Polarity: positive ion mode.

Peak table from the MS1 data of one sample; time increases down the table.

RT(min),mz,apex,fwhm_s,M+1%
8.51,672.536,3.3e3,4,38
8.52,471.332,4.8e3,22,-
8.52,766.545,4.7e3,29,-
8.52,740.521,3.5e3,15,-
8.52,427.304,6.9e3,92,-
8.52,628.513,5.3e3,3,44
8.53,556.457,2.3e4,3,30
8.53,831.568,9.4e3,14,-
8.53,229.143,9.0e3,2,-
8.53,584.488,9.0e3,3,28
8.53,220.023,4.7e3,8,-
8.53,721.643,3.5e3,4,-
8.53,271.154,3.1e3,5,-
8.53,517.386,2.8e4,3,26
8.53,540.459,7.4e3,3,33
8.53,512.429,7.1e3,4,30
8.54,522.597,1.3e4,4,37
8.54,473.361,9.5e3,4,25
8.54,709.510,5.1e3,11,25
8.54,685.436,5.1e3,11,42
8.55,889.528,4.6e3,4,49
8.55,708.503,1.3e4,12,-
8.55,820.524,4.5e3,15,-
8.56,248.059,3.9e3,3,-
8.56,229.139,8.8e3,4,-
8.57,889.521,4.2e3,5,53
8.59,663.452,1.3e4,11,-
8.60,782.851,8.9e3,12,-
8.60,220.023,4.9e3,2,-
8.60,413.474,1.8e4,2,-
8.60,149.023,1.2e4,3,-
8.60,429.240,6.2e3,3,28
8.61,167.033,3.8e3,3,-
8.61,121.028,3.4e3,4,-
8.61,280.095,3.3e3,24,-
8.62,744.557,4.0e3,14,-
8.62,638.606,3.3e3,4,47
8.62,872.536,3.9e3,15,-
8.67,459.302,8.9e3,3,29
8.67,248.055,4.0e3,46,-
8.68,504.357,4.6e3,2,31
8.68,403.238,3.5e3,3,29
8.69,220.023,5.1e3,6,-
8.69,504.363,4.1e3,4,35
8.71,229.142,7.9e3,4,-
8.72,354.282,3.9e3,31,-
8.72,184.984,3.1e3,6,-
8.75,229.139,7.5e3,3,-
8.77,321.313,5.9e3,3,25
8.77,220.023,5.4e3,3,-
8.80,236.073,3.7e3,6,17
8.81,550.628,8.7e3,4,36
8.81,229.142,8.2e3,3,-
8.81,551.630,3.1e3,5,-
8.83,220.023,5.2e3,1,15
8.84,248.055,3.9e3,21,-
8.85,312.325,1.5e4,4,20
8.86,248.059,4.1e3,2,-
8.86,163.098,3.3e3,105,-
8.87,383.205,3.7e3,27,-
8.87,441.297,8.9e3,6,28
8.88,419.314,5.2e3,7,-
8.88,189.113,3.4e3,57,-
8.89,220.023,5.8e3,4,-
8.90,166.106,6.3e3,26,-
8.95,220.026,5.5e3,6,16
8.95,560.500,3.2e3,7,-
8.97,520.508,5.7e3,7,41
9.00,332.332,1.0e4,2,-
9.00,280.099,8.6e3,2,3
9.00,310.312,6.1e3,2,-
9.00,393.215,5.8e3,3,-
9.00,316.933,3.7e3,2,-
9.01,220.023,5.6e3,5,-
9.01,785.585,4.4e3,15,-
9.01,810.590,3.1e3,4,-
9.02,732.554,4.4e3,16,42
9.02,226.157,3.5e3,13,-
9.07,279.092,9.3e3,8,-
9.11,220.023,5.1e3,2,-
9.11,781.552,1.4e4,39,-
9.13,220.026,5.2e3,8,16
9.14,248.055,3.5e3,21,-
9.15,236.070,3.1e3,3,-
9.18,248.059,3.8e3,4,-
9.21,270.279,4.1e3,50,-
9.24,236.073,3.7e3,4,-
9.26,102.091,3.7e3,27,-
9.35,229.142,6.9e3,1,-
9.43,248.059,3.4e3,7,-
9.50,209.203,1.6e4,3,-
9.50,332.334,1.1e4,2,-
9.50,312.328,7.9e3,3,-
9.50,141.000,7.2e3,1,-
9.50,310.309,5.7e3,2,-
9.50,393.215,5.1e3,3,-
9.50,316.930,4.3e3,1,-
9.50,167.992,3.9e3,2,-
9.50,577.525,3.6e3,2,-
9.52,220.023,5.6e3,12,-
9.52,185.113,5.5e3,28,-
9.52,248.055,3.9e3,23,-
9.52,279.092,1.0e4,24,20
9.54,220.026,5.2e3,8,-
9.56,236.073,4.0e3,20,-
9.58,553.388,2.2e4,3,28
9.58,531.407,1.1e4,3,-
9.59,185.114,5.5e3,14,-
9.68,229.142,8.7e3,2,-
9.70,220.026,5.4e3,3,-
9.72,229.139,9.0e3,19,-
9.76,229.142,8.1e3,3,-
9.79,236.070,4.3e3,8,15
9.92,416.366,4.7e3,4,30
9.92,643.526,3.4e3,13,39
9.92,236.073,5.0e3,22,-
9.96,738.547,7.0e3,6,38
9.97,248.055,3.6e3,7,-
10.00,209.202,1.9e4,2,-
10.00,332.332,1.0e4,2,-
10.00,338.342,9.4e3,2,-
10.00,310.312,7.5e3,1,-
10.00,393.211,6.7e3,2,-
10.00,316.933,4.5e3,2,-
10.01,220.023,6.6e3,3,15
10.01,234.040,2.1e4,159,-
10.01,617.511,3.8e3,10,44
10.01,339.289,3.8e3,19,26
10.02,229.142,1.2e4,5,-
10.02,164.118,3.2e3,60,-
10.05,220.026,5.8e3,3,-
10.09,229.139,1.0e4,4,-
10.12,236.070,4.9e3,3,-
10.12,722.553,4.9e3,5,43
10.13,136.021,4.9e3,170,-
10.14,220.023,6.5e3,27,-
10.15,163.098,3.9e3,46,-
10.15,248.055,3.8e3,7,-
10.18,558.485,1.8e4,4,34
10.18,428.335,3.4e3,38,-
10.18,518.490,9.3e3,4,39
10.18,248.059,3.7e3,3,-
10.18,247.167,3.4e3,32,-
10.19,532.467,1.0e4,1,33
10.19,492.476,8.4e3,4,32
10.21,236.070,4.7e3,2,-
10.22,229.139,9.9e3,24,-
10.24,430.378,2.5e4,5,24
10.24,220.026,5.8e3,3,-
10.24,248.055,3.9e3,12,-
10.25,230.141,3.2e3,2,-
10.29,668.593,4.0e3,7,-
10.33,139.987,1.6e4,2,-
10.33,141.957,7.6e3,2,-
10.33,182.985,3.6e3,3,-
10.33,128.950,3.4e3,2,-
10.33,184.984,4.6e3,2,-
10.40,217.104,1.3e4,80,-
10.41,185.114,7.7e3,49,-
10.44,247.163,3.7e3,3,-
10.47,248.055,3.6e3,6,17
10.48,110.071,6.4e3,146,-
10.49,167.153,4.7e3,2,-
10.49,137.107,4.6e3,135,-
10.50,123.091,1.4e4,139,-
10.50,190.107,3.9e3,66,-
10.50,152.117,3.6e3,12,-
10.50,176.118,3.1e3,14,-
10.50,338.342,9.5e3,1,20
10.50,312.328,9.1e3,2,-
10.50,141.000,8.8e3,1,-
10.50,310.312,7.5e3,1,-
10.50,393.212,6.2e3,2,-
10.51,150.102,8.8e3,12,-
10.51,109.076,6.8e3,143,-
10.51,162.102,4.5e3,87,-
10.51,164.118,4.4e3,30,-
10.51,111.091,1.8e4,12,7
10.51,138.103,1.1e4,13,-
10.51,149.081,5.4e3,116,-
10.51,100.112,5.2e3,15,-
10.52,166.106,1.2e4,15,-
10.52,274.273,4.5e3,3,21
10.52,125.084,2.3e4,142,-
10.54,97.076,6.5e3,68,-
10.56,724.568,8.7e3,3,44
10.57,643.583,8.0e3,3,-
10.57,437.193,1.1e4,3,24
10.58,663.495,6.0e3,3,-
10.58,158.964,2.8e4,3,-
10.58,642.577,2.3e4,3,-
10.58,361.235,1.5e4,3,-
10.58,881.751,1.4e4,3,57
10.58,359.240,1.0e4,3,-
10.58,907.770,9.7e3,3,54
10.58,668.593,9.1e3,4,40
10.58,326.876,7.2e3,3,-
10.58,301.075,5.7e3,3,-
10.58,588.533,5.5e3,2,-
10.58,441.297,5.0e3,2,-
